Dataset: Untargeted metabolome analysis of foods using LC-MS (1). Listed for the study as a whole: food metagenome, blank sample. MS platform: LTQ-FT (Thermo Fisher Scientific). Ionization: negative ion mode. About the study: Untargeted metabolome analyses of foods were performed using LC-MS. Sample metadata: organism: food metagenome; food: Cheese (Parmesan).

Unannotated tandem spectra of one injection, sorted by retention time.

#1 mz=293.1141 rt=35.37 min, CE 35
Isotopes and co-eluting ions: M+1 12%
127.927(100) | 275.105(89) | 187.116(18) | 130.001(15) | 274.187(11) | 249.139(7)
106.994(6) | 257.059(6) | 141.075(5) | 164.076(4)

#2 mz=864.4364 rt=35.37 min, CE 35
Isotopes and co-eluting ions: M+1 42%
719.443(100) | 639.539(17) | 847.502(10) | 846.736(6) | 720.412(4) | 675.471(3)
398.349(3) | 511.393(3) | 602.414(3) | 369.216(2)

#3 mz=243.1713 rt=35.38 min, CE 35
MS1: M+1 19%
199.146(100) | 129.992(46)

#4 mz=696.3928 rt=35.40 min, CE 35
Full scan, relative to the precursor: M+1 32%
652.456(100) | 653.400(33) | 608.506(19) | 609.540(7)

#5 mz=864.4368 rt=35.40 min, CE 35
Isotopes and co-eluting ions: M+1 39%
719.401(100) | 639.458(17) | 847.578(9) | 720.449(4) | 846.702(4) | 511.454(4)
369.370(3) | 675.502(3) | 474.404(3) | 803.644(3)

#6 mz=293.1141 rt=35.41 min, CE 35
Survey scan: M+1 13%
127.951(100) | 275.127(93) | 187.163(43) | 130.080(42) | 274.141(21) | 249.176(15)
106.933(13) | 141.018(12) | 257.133(9) | 232.233(8)

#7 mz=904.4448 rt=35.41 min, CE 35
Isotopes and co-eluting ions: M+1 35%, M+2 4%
860.515(100) | 886.518(47) | 856.464(35) | 842.453(26) | 816.422(13) | 812.404(9)
838.513(6) | 874.496(6) | 688.558(5) | 794.556(5)

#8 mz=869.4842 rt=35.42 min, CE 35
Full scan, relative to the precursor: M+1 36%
624.431(100) | 625.540(29) | 852.532(22) | 827.485(18) | 851.627(15) | 713.460(13)
642.516(12) | 496.380(11) | 853.557(9) | 828.573(8)

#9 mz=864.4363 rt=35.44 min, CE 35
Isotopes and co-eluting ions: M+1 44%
719.415(100) | 639.429(19) | 847.431(10) | 846.648(5) | 720.391(4) | 369.284(4)
602.271(3) | 675.582(2) | 511.444(2) | 803.607(2)

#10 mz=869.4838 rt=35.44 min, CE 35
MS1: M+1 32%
624.450(100) | 625.495(35) | 852.549(26) | 851.646(15) | 827.459(15) | 496.385(13)
642.481(12) | 713.452(12) | 828.543(10) | 853.567(8)

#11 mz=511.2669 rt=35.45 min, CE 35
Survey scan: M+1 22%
261.153(100) | 262.146(16) | 205.147(7) | 266.285(6) | 249.091(5) | 467.379(5)
493.336(4) | 233.189(4) | 468.319(2)

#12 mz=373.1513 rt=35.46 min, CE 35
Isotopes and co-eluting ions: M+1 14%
153.986(100) | 266.194(46) | 355.215(12) | 240.177(10) | 222.150(10) | 311.202(10)
329.330(6) | 218.101(6) | 283.288(5) | 136.984(5)
